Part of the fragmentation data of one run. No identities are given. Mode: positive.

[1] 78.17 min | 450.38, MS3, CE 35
#m/e, I
391.354, 999

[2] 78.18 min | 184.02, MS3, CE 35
#m/e, I
59.888, 41
85.998, 999
124.923, 287
166.025, 132

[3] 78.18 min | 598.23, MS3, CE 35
#m/e, I
220.101, 363
250.149, 56
286.030, 249
313.444, 110
514.345, 100
532.089, 999
561.762, 56
562.365, 49
580.281, 369

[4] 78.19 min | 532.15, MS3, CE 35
#m/e, I
220.152, 999
313.453, 99
514.473, 179

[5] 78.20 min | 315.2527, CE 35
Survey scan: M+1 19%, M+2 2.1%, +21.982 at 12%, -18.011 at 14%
#m/e, I
186.935, 48
279.275, 415
297.151, 999

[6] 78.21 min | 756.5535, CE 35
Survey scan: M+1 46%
#m/e, I
274.329, 272
358.187, 216
431.046, 993
501.529, 999
520.405, 661
656.544, 196
697.146, 460
720.551, 397
739.689, 887
742.461, 236

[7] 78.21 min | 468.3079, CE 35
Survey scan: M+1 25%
#m/e, I
183.986, 841
450.345, 999

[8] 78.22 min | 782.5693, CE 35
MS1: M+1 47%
#m/e, I
259.770, 435
262.122, 848
362.760, 166
422.354, 320
435.389, 200
450.534, 610
463.386, 802
467.311, 297
487.419, 239
500.454, 285
502.224, 552
521.721, 167
525.734, 281
538.285, 536
575.012, 999
599.421, 274
622.666, 609
654.572, 430
684.249, 171
756.182, 620
764.736, 320
765.784, 626

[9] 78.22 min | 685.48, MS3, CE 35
#m/e, I
502.483, 234
516.764, 45
615.653, 64
626.470, 999

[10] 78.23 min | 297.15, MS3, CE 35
#m/e, I
261.259, 58
279.187, 999

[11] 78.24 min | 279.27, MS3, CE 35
#m/e, I
85.050, 45
94.973, 60
96.979, 75
105.125, 57
108.994, 86
123.006, 45
131.076, 79
132.995, 115
137.061, 74
145.164, 41
149.075, 79
151.078, 84
159.110, 42
163.100, 167
164.973, 126
173.055, 121
209.174, 73
223.373, 51
233.375, 55
243.309, 357
261.318, 999

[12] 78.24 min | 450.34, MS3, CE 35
#m/e, I
391.335, 999

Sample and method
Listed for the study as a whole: food metagenome, blank sample
Mass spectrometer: LTQ-FT (Thermo Fisher Scientific)
This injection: organism: food metagenome; food: Bread
Dataset: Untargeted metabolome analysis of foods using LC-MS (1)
